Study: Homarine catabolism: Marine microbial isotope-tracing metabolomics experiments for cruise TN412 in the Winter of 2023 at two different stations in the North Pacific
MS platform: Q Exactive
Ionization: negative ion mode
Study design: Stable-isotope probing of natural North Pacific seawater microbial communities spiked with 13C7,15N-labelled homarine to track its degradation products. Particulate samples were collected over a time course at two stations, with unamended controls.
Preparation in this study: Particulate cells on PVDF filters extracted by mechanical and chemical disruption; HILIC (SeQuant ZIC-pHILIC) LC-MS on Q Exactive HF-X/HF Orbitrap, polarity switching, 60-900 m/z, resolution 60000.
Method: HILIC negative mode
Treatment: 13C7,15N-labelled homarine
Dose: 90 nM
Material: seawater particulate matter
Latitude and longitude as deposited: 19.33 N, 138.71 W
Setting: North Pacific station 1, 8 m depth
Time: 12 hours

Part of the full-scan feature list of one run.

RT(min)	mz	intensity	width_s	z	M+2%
22.33	237.089	5.4e4	8	-	-
22.35	150.066	5.4e5	7	-	-
22.35	97.040	4.9e5	5	-	-
22.35	157.051	4.7e5	7	-	-
22.35	99.019	3.9e5	4	-	-
22.35	149.046	3.8e5	7	-	-
22.35	162.066	3.7e5	17	-	-
22.35	69.008	3.4e5	8	-	-
22.35	177.078	3.4e5	7	-	-
22.35	147.067	3.2e5	7	-	-
22.35	160.051	3.0e5	7	-	-
22.35	189.078	2.9e5	7	-	-
22.35	152.046	2.9e5	7	-	-
22.35	140.046	2.8e5	4	-	-
22.35	96.008	2.7e5	4	-	-
22.35	161.046	2.7e5	5	-	-
22.35	166.061	2.6e5	4	-	-
22.35	98.035	2.4e5	4	-	-
22.35	135.055	2.3e5	4	-	-
22.35	89.013	2.1e5	7	-	-
22.35	117.019	1.4e5	6	-	-
22.35	160.062	1.4e5	7	-	-
22.35	115.014	1.3e5	6	-	-
22.35	200.057	1.0e5	22	-	-
22.35	172.051	1.0e5	13	-	-
22.35	119.035	9.7e4	5	-	-
22.35	84.044	9.2e4	15	-	-
22.35	155.045	8.4e4	12	-	-
22.35	112.051	6.9e4	17	-	-
22.35	188.094	6.8e4	10	-	-
22.35	230.104	6.7e4	12	-	-
22.35	207.088	6.5e4	14	-	-
22.35	112.003	5.6e4	12	-	-
22.36	94.979	4.6e5	31	-	-
22.36	226.054	2.1e5	34	-	-
22.40	153.066	4.7e4	9	-	-
22.41	122.024	4.7e4	12	-	-
22.47	158.046	1.0e5	8	-	-
22.47	254.924	6.4e4	7	-	-
22.47	228.070	5.2e4	11	-	-
